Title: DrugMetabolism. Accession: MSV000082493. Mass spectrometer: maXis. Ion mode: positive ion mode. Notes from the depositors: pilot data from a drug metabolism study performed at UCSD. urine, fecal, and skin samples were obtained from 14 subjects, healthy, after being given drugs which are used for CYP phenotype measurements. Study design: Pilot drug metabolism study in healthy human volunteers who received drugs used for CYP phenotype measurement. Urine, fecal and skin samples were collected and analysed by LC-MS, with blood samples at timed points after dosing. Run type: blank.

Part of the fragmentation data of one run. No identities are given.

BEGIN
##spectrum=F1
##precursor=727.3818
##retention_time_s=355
#Peak m/z|relative abundance
81.027|12
99.077|19
101.092|17
108.080|18
117.089|42
137.103|23
157.123|18
175.129|23
186.121|15
215.147|12
233.173|19
262.194|13
337.105|100
338.114|13
389.254|10
413.268|11
447.290|12
505.336|16
563.372|15
621.421|11
725.495|21
725.832|15
END

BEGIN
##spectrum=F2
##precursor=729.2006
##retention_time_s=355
#Peak m/z|relative abundance
87.038|23
101.092|18
108.083|100
117.087|55
137.105|27
157.121|18
175.130|42
186.129|19
195.145|29
195.804|21
215.159|23
233.175|39
253.848|21
273.189|33
331.209|18
337.104|77
429.284|17
487.331|21
621.421|20
679.474|24
725.497|29
726.160|41
END

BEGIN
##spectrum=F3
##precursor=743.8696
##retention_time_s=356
#Peak m/z|relative abundance
88.045|53
99.074|82
117.083|77
157.119|57
168.057|67
302.214|48
337.104|80
389.239|55
409.324|52
441.317|47
465.654|52
467.306|100
468.318|63
496.337|90
531.028|55
539.296|50
577.284|50
692.373|52
708.877|57
736.477|53
739.614|57
741.518|53
END

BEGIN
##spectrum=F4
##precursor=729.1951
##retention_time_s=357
#Peak m/z|relative abundance
108.081|90
115.071|55
117.088|65
137.105|36
157.119|65
166.129|39
175.131|100
195.147|42
206.138|28
215.150|67
224.169|30
233.174|72
244.166|30
273.186|33
279.189|30
291.218|40
302.209|28
337.108|42
387.243|32
389.254|37
679.463|33
725.832|35
END

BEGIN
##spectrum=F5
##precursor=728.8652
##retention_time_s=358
#Peak m/z|relative abundance
81.025|26
99.076|33
108.083|91
115.070|30
117.087|63
137.106|61
157.099|22
166.126|46
175.131|100
195.147|36
195.803|29
215.147|58
224.168|27
233.174|42
253.851|24
291.218|34
302.204|24
337.105|27
447.293|28
505.333|30
621.421|24
725.835|28
END

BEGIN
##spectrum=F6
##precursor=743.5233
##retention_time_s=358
#Peak m/z|relative abundance
117.089|57
157.122|54
158.989|52
175.129|52
224.174|59
228.825|61
233.176|57
244.169|87
299.066|70
319.168|54
337.108|93
338.121|61
345.240|57
383.257|100
389.268|93
427.199|69
483.366|54
495.345|61
504.116|57
684.124|56
739.582|54
743.514|70
END

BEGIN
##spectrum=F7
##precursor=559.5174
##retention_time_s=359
#Peak m/z|relative abundance
89.045|4
155.071|6
175.129|6
175.798|10
189.017|4
200.116|5
215.008|5
215.067|8
244.081|5
295.189|6
311.030|5
318.163|4
319.670|5
337.105|6
365.117|6
388.257|4
406.231|4
414.913|4
503.024|6
510.126|4
515.272|5
559.523|100
END

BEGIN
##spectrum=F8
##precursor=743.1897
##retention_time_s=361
#Peak m/z|relative abundance
133.080|62
166.121|47
186.123|86
215.145|100
233.170|68
299.058|70
305.881|51
325.180|61
325.218|61
338.122|59
351.216|66
360.251|61
409.264|50
438.291|80
468.811|50
496.335|63
505.328|49
525.346|58
532.137|51
619.401|63
625.718|49
667.484|59
END

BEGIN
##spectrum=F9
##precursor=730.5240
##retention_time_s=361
#Peak m/z|relative abundance
99.076|40
101.091|40
108.081|95
115.071|34
117.087|100
137.102|86
157.102|25
166.126|79
175.132|50
186.125|36
215.147|49
224.170|32
233.177|67
235.162|23
244.165|29
273.192|31
291.217|29
302.208|24
317.894|26
337.105|33
447.298|36
505.339|41
END

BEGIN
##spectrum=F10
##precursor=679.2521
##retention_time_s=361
#Peak m/z|relative abundance
337.106|74
338.110|18
365.135|100
366.140|29
367.148|4
END

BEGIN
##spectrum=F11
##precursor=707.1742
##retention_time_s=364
#Peak m/z|relative abundance
108.083|4
117.089|5
337.104|6
355.073|9
365.136|100
366.140|24
371.099|8
372.111|4
373.099|6
445.124|5
707.171|55
END

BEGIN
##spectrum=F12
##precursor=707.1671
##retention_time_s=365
#Peak m/z|relative abundance
117.086|4
175.125|6
297.081|4
337.105|9
338.110|4
357.067|6
358.070|4
365.137|100
366.143|35
371.114|4
373.098|9
707.166|54
END

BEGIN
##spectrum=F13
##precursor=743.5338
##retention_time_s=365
#Peak m/z|relative abundance
87.039|46
108.090|27
115.073|27
117.087|100
137.103|62
157.119|26
159.147|28
166.117|23
175.132|25
233.175|40
282.202|29
349.264|59
398.773|25
409.764|32
429.063|28
438.294|29
447.302|27
466.309|30
496.832|36
737.846|33
738.511|38
743.536|34
END

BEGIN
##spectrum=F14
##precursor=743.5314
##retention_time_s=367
#Peak m/z|relative abundance
101.093|68
117.084|75
149.043|57
157.095|71
157.120|100
175.069|49
175.131|59
195.148|88
233.173|55
267.179|61
273.193|51
281.061|52
306.204|61
337.103|85
373.905|51
403.269|55
438.779|84
467.297|88
504.301|58
525.348|58
740.673|54
743.530|96
END

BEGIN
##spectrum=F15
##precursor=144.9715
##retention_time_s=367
#Peak m/z|relative abundance
121.962|100
123.963|6
131.959|13
133.958|3
END

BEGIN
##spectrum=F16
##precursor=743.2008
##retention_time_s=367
#Peak m/z|relative abundance
81.025|40
87.037|39
99.074|67
101.093|34
108.081|33
117.083|45
175.131|100
176.133|33
233.174|83
299.058|51
337.108|45
343.736|36
363.913|33
389.246|40
409.270|43
434.297|45
465.332|37
473.787|39
525.345|32
621.431|51
692.172|35
696.902|33
END

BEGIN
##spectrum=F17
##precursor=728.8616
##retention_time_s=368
#Peak m/z|relative abundance
87.039|31
99.074|21
108.081|44
115.073|37
117.088|100
137.104|61
157.121|34
166.126|47
175.130|69
186.123|21
195.148|31
206.144|22
214.134|23
215.152|41
233.172|55
243.173|23
273.188|39
291.214|28
337.237|27
447.291|39
505.338|48
563.376|29
END

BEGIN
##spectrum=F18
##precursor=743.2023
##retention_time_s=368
#Peak m/z|relative abundance
99.078|33
101.092|28
115.070|52
117.089|100
157.120|31
175.130|79
193.773|27
233.174|71
291.216|28
299.059|42
305.868|24
345.230|27
363.909|33
380.247|26
409.774|40
429.098|27
447.315|25
467.307|34
686.800|27
721.061|30
735.305|27
737.513|25
END

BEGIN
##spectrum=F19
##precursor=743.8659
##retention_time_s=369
#Peak m/z|relative abundance
99.074|35
115.072|56
117.087|100
166.128|40
175.131|57
195.150|29
215.147|25
232.112|33
233.171|53
300.056|25
302.221|26
337.107|44
409.265|27
438.292|34
439.793|29
467.317|27
467.825|26
482.208|24
650.125|23
679.448|32
701.163|26
737.523|23
END

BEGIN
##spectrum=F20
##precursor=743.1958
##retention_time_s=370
#Peak m/z|relative abundance
99.073|40
117.084|100
133.084|40
149.043|38
157.121|54
175.134|45
206.138|41
224.168|66
232.106|36
287.186|34
310.221|37
337.110|34
359.052|37
363.917|36
380.735|38
383.298|37
415.244|34
505.335|32
555.376|32
578.381|33
583.376|31
583.404|51
END

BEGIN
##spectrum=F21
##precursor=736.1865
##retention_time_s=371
#Peak m/z|relative abundance
101.093|38
115.073|35
117.088|45
175.129|60
186.122|100
244.167|45
247.830|79
248.162|43
267.174|50
305.874|44
313.200|37
380.247|57
409.265|73
438.290|80
438.793|63
447.295|36
467.313|81
496.326|86
525.353|75
525.857|42
554.371|40
583.385|47
END

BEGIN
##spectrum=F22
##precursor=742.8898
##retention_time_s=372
#Peak m/z|relative abundance
108.081|22
117.089|100
137.103|20
157.115|37
175.133|41
215.142|22
233.174|95
247.836|29
262.200|28
291.214|22
306.240|20
325.219|31
331.228|33
342.219|26
386.723|22
409.262|22
409.769|22
436.279|21
438.287|30
505.340|25
621.421|32
738.184|24
END

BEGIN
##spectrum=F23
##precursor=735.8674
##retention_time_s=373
#Peak m/z|relative abundance
99.077|40
101.092|36
117.089|58
157.121|38
175.130|56
186.123|56
244.165|58
247.827|68
248.164|46
267.179|67
305.868|51
389.264|35
409.268|87
409.768|41
438.287|82
467.308|100
467.810|39
496.328|83
525.350|61
525.852|44
554.874|43
679.458|43
END

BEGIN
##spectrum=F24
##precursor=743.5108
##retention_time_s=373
#Peak m/z|relative abundance
108.082|49
115.072|31
117.086|100
137.102|53
157.119|39
166.125|39
175.130|83
195.144|64
233.172|86
234.167|42
247.828|60
251.826|31
273.181|39
325.909|39
337.093|34
344.908|45
409.273|46
438.289|34
438.791|45
445.271|42
467.811|53
741.718|39
END

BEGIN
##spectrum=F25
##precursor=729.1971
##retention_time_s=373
#Peak m/z|relative abundance
87.039|46
99.077|32
108.082|50
115.070|32
117.087|72
137.102|58
157.118|37
166.127|100
175.131|85
186.122|45
195.147|78
195.803|24
215.147|48
233.173|82
244.167|27
253.846|32
273.190|34
291.212|34
389.259|21
447.287|22
505.334|32
563.373|24
END

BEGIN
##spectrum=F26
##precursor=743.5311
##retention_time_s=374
#Peak m/z|relative abundance
99.079|27
108.080|27
117.088|56
157.123|32
175.133|100
193.767|50
195.149|26
233.172|30
291.214|34
299.063|36
344.974|27
369.915|28
389.256|41
415.033|25
505.321|43
584.895|27
612.902|25
621.433|27
676.950|25
717.153|27
737.518|26
743.525|39
END

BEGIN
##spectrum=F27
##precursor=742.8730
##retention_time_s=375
#Peak m/z|relative abundance
87.038|26
99.074|28
101.088|26
115.070|23
117.087|100
157.121|35
166.117|21
203.091|23
225.042|22
233.173|37
267.181|36
299.067|22
313.199|26
409.270|43
425.314|21
433.057|21
438.287|44
467.311|25
496.329|23
563.379|26
641.445|23
739.562|22
END

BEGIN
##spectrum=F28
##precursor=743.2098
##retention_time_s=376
#Peak m/z|relative abundance
97.059|44
99.077|39
101.091|38
117.087|93
137.104|82
166.124|72
173.115|36
175.129|45
233.174|65
252.823|34
267.850|39
290.170|38
299.063|100
300.060|89
337.117|44
349.260|64
364.243|47
418.289|42
467.811|50
641.438|39
654.168|35
737.507|64
END

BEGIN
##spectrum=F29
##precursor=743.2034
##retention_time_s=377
#Peak m/z|relative abundance
99.077|65
108.081|75
117.086|99
166.125|96
175.130|100
228.819|44
247.830|67
287.190|35
291.215|50
299.058|58
325.887|39
337.104|74
363.915|31
380.754|44
496.322|34
505.857|34
525.356|46
583.889|37
669.074|32
737.508|46
738.818|46
743.195|58
END

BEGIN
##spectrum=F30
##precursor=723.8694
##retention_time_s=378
#Peak m/z|relative abundance
87.040|22
99.076|30
101.092|24
108.082|48
115.071|31
117.088|100
137.105|45
157.120|20
159.136|11
166.125|35
175.131|87
176.136|10
195.147|20
204.152|12
215.162|7
233.175|45
291.217|23
349.258|9
367.266|14
407.303|15
425.302|7
663.448|7
END

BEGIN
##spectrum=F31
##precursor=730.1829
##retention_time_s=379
#Peak m/z|relative abundance
81.026|21
87.041|21
99.076|25
108.079|49
115.072|49
117.089|100
137.103|27
157.123|49
166.126|90
175.131|86
186.123|34
195.148|31
195.804|43
206.138|19
215.148|65
233.177|71
244.166|22
273.189|19
291.215|35
447.289|20
505.336|18
679.467|22
END

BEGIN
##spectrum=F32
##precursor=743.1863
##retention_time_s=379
#Peak m/z|relative abundance
87.039|64
99.079|34
115.072|32
117.086|100
157.119|38
166.124|36
175.136|27
186.118|27
194.110|24
233.125|27
233.177|60
293.182|25
319.178|27
325.217|65
355.076|40
438.293|45
438.797|36
496.339|33
503.108|31
554.874|27
679.459|25
741.582|32
END

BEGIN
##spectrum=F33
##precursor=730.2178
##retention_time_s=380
#Peak m/z|relative abundance
81.026|16
101.091|19
108.082|67
117.088|81
137.103|71
157.123|19
166.124|66
175.132|100
186.124|45
195.148|44
215.150|35
233.174|80
234.177|16
253.848|18
273.186|30
293.206|18
389.254|29
505.337|20
506.342|17
563.373|16
679.461|19
685.441|20
END

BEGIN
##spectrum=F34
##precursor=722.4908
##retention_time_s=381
#Peak m/z|relative abundance
99.076|11
108.081|30
115.072|18
117.088|100
137.104|18
166.125|10
175.131|64
195.146|9
204.154|13
231.153|8
233.175|39
234.176|11
291.217|18
425.310|8
439.202|8
495.263|19
551.332|22
607.390|24
608.394|18
663.455|71
664.457|42
685.428|21
END

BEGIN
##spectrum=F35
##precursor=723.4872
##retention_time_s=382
#Peak m/z|relative abundance
108.082|26
115.073|9
117.088|51
137.103|10
157.120|9
166.127|13
175.130|35
176.134|6
195.148|7
233.174|21
291.214|7
439.205|7
495.264|22
551.331|26
552.329|13
607.390|44
608.394|17
663.454|100
664.456|47
665.463|10
685.438|33
686.439|15
END

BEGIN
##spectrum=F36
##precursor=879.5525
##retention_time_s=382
#Peak m/z|relative abundance
108.084|6
115.069|5
117.086|12
118.105|3
166.123|7
217.104|100
218.100|8
255.095|3
273.198|3
301.147|3
318.885|3
337.107|8
349.222|3
359.097|3
537.478|4
702.016|4
736.800|3
745.181|3
753.689|5
776.576|5
869.057|4
END

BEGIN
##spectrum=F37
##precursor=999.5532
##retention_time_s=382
#Peak m/z|relative abundance
337.105|100
338.109|25
339.115|5
685.432|15
686.427|6
687.451|4
END

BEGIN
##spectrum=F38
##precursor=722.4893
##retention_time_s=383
#Peak m/z|relative abundance
87.041|6
99.076|8
108.083|11
115.072|8
117.088|36
137.104|10
157.119|6
166.126|7
175.131|27
233.176|25
439.204|13
495.265|20
496.269|7
551.331|33
552.333|14
607.390|49
608.394|22
663.454|100
664.458|64
665.458|8
685.437|23
686.433|7
END

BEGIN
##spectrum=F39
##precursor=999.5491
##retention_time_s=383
#Peak m/z|relative abundance
337.105|100
338.107|24
339.109|7
685.436|25
686.439|6
END

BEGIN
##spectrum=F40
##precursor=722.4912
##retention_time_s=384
#Peak m/z|relative abundance
99.077|6
101.092|4
108.081|10
115.071|6
117.087|19
137.104|9
157.120|5
175.132|17
233.174|13
291.219|4
439.204|7
495.267|17
496.269|5
551.331|18
552.334|8
607.392|33
608.392|9
663.453|100
664.457|47
665.462|11
685.434|17
686.439|4
END

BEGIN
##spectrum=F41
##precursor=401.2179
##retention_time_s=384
#Peak m/z|relative abundance
159.112|11
191.142|12
237.105|10
262.048|14
279.069|10
299.164|11
348.003|13
348.983|12
352.677|100
353.177|32
353.683|48
354.177|33
357.001|11
357.999|16
360.184|14
366.993|19
369.989|11
376.996|12
388.007|10
389.715|11
397.971|10
399.308|83
END

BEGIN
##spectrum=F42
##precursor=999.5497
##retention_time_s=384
#Peak m/z|relative abundance
337.105|100
338.106|22
685.436|21
686.434|8
999.563|5
END

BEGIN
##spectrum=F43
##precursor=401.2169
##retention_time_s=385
#Peak m/z|relative abundance
85.059|7
115.958|9
163.074|15
185.089|9
211.965|8
299.162|13
301.170|8
340.972|8
352.679|100
353.180|37
353.677|30
354.694|10
360.189|15
367.996|10
368.990|7
377.996|31
389.704|18
390.207|11
390.707|17
391.209|9
399.306|59
401.222|9
END

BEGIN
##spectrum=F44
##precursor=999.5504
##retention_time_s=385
#Peak m/z|relative abundance
337.105|100
338.109|16
685.437|13
686.437|7
END

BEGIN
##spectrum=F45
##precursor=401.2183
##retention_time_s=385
#Peak m/z|relative abundance
115.955|7
163.073|10
199.064|5
263.126|5
338.005|5
347.996|17
352.184|6
352.681|100
353.181|34
353.677|33
354.174|15
360.194|6
367.998|16
374.186|6
378.003|40
379.003|11
387.006|34
389.705|8
390.217|9
390.708|6
399.239|6
399.304|64
END

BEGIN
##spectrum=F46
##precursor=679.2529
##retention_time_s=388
#Peak m/z|relative abundance
337.104|54
338.107|9
365.136|100
366.138|28
367.137|5
END

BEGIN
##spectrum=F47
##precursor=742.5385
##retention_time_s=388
#Peak m/z|relative abundance
99.074|40
101.092|25
108.082|52
117.086|100
137.105|35
166.129|29
175.128|22
186.124|33
204.088|18
213.118|17
224.168|34
233.174|45
291.220|34
305.875|19
349.264|18
389.256|26
407.299|17
409.276|20
467.294|30
526.865|19
554.357|17
621.422|20
END

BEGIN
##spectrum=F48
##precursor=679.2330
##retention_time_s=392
#Peak m/z|relative abundance
337.105|53
338.109|13
365.137|100
366.141|21
367.142|4
END

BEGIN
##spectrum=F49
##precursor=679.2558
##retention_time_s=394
#Peak m/z|relative abundance
337.106|47
338.105|10
365.136|100
366.139|33
END

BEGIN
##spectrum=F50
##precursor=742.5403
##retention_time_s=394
#Peak m/z|relative abundance
87.040|36
99.077|21
101.088|16
117.088|100
137.102|16
157.120|53
166.126|45
175.132|59
195.146|23
233.176|64
234.174|14
291.220|49
329.209|21
349.260|21
351.210|15
398.274|21
409.244|19
427.056|17
447.291|16
466.324|21
541.394|18
737.500|24
END

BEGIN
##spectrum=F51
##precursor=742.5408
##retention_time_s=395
#Peak m/z|relative abundance
87.040|19
99.076|20
101.097|14
108.081|68
115.071|51
117.087|100
118.090|17
137.102|30
157.121|39
166.125|46
175.131|77
176.140|13
195.149|21
215.146|17
233.173|55
262.196|17
290.156|10
291.217|39
325.217|11
389.260|10
401.262|11
427.798|15
END

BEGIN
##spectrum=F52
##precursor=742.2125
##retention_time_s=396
#Peak m/z|relative abundance
108.082|29
115.069|21
117.088|100
137.106|16
175.131|71
206.153|11
213.010|11
233.173|43
253.188|12
257.164|13
309.195|11
339.348|11
349.249|16
387.291|11
401.276|12
407.304|19
410.273|12
429.286|18
438.775|17
506.341|17
657.466|11
714.723|11
END

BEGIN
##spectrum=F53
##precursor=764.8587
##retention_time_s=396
#Peak m/z|relative abundance
101.090|21
115.962|22
117.090|27
175.145|24
204.154|30
207.821|22
232.113|32
233.173|26
248.833|22
282.216|28
291.214|37
337.099|34
338.107|25
461.319|20
467.315|19
483.352|20
524.336|22
532.833|22
689.828|20
756.482|27
757.543|34
764.863|100
END

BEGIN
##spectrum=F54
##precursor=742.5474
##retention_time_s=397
#Peak m/z|relative abundance
87.042|26
99.078|29
108.083|24
115.073|33
117.086|100
118.115|14
137.103|87
157.122|31
175.130|91
186.122|14
195.144|28
233.175|65
247.827|18
291.216|27
292.216|16
298.867|17
309.228|14
349.261|16
357.689|14
389.250|14
433.304|33
738.189|14
END

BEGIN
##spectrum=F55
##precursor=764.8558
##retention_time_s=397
#Peak m/z|relative abundance
101.092|21
115.072|17
117.087|27
175.133|33
196.976|23
233.170|22
267.178|18
295.714|22
321.157|20
337.106|46
338.112|40
365.143|20
421.234|18
451.272|20
467.798|29
525.854|22
538.193|19
554.378|23
555.157|21
735.882|20
761.504|22
764.861|100
END

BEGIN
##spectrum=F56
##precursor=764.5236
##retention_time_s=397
#Peak m/z|relative abundance
101.063|8
101.093|10
108.079|7
117.087|19
158.122|7
175.136|11
215.165|9
233.171|12
267.177|6
291.223|11
318.232|8
337.097|12
389.245|9
409.261|6
421.222|6
425.318|6
438.798|6
554.883|6
762.180|9
762.521|6
762.863|10
764.525|100
END

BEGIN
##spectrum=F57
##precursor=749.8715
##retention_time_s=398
#Peak m/z|relative abundance
97.063|15
99.075|24
101.091|21
108.081|24
115.069|25
117.088|64
137.103|17
157.120|24
166.126|39
175.130|100
186.121|19
195.147|46
262.194|17
272.176|19
292.217|20
331.234|27
349.262|21
407.297|20
563.383|21
621.420|18
679.450|24
745.850|22
END

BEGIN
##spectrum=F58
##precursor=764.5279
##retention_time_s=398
#Peak m/z|relative abundance
87.039|7
101.092|7
108.081|10
117.095|8
137.103|14
157.116|10
175.128|20
233.170|14
252.155|10
262.197|14
267.193|9
291.217|7
329.184|7
351.201|9
375.937|7
456.831|7
468.811|8
574.383|10
737.487|7
761.859|7
762.878|9
764.519|100
END

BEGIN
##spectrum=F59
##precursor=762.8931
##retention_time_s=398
#Peak m/z|relative abundance
117.093|59
121.096|47
166.121|53
186.129|47
233.166|92
252.818|52
264.182|61
319.171|56
329.179|53
337.108|100
349.244|52
365.144|48
366.173|47
372.208|59
387.233|62
424.195|58
438.793|67
445.232|79
505.338|52
642.436|82
723.419|48
743.266|52
END

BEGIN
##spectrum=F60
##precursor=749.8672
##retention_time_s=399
#Peak m/z|relative abundance
81.026|20
99.074|17
108.081|42
115.070|38
117.087|96
137.103|29
157.119|21
166.126|70
175.131|100
176.788|17
195.144|22
195.811|18
215.146|66
224.172|23
233.178|32
273.185|16
303.211|17
485.334|15
545.370|15
563.374|20
621.421|19
679.436|17
END

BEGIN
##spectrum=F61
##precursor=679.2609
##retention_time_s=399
#Peak m/z|relative abundance
337.104|43
338.110|12
365.136|100
365.190|3
366.137|23
367.143|4
END

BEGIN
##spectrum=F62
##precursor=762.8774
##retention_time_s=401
#Peak m/z|relative abundance
99.077|100
101.066|67
115.070|52
117.093|73
157.120|40
158.124|42
194.117|53
195.142|73
264.184|53
291.219|59
305.871|43
335.216|38
422.297|41
438.298|43
445.237|71
447.290|62
467.825|41
496.833|45
505.322|45
554.367|52
560.348|48
737.506|52
END

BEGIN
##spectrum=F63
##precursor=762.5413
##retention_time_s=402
#Peak m/z|relative abundance
87.040|55
117.090|69
155.076|34
157.120|65
166.135|38
215.164|42
225.042|41
233.170|94
255.163|37
273.185|80
291.216|37
306.208|42
325.218|100
337.094|36
357.196|38
365.140|47
445.231|52
446.226|58
487.320|36
496.842|51
583.387|39
762.534|56
END
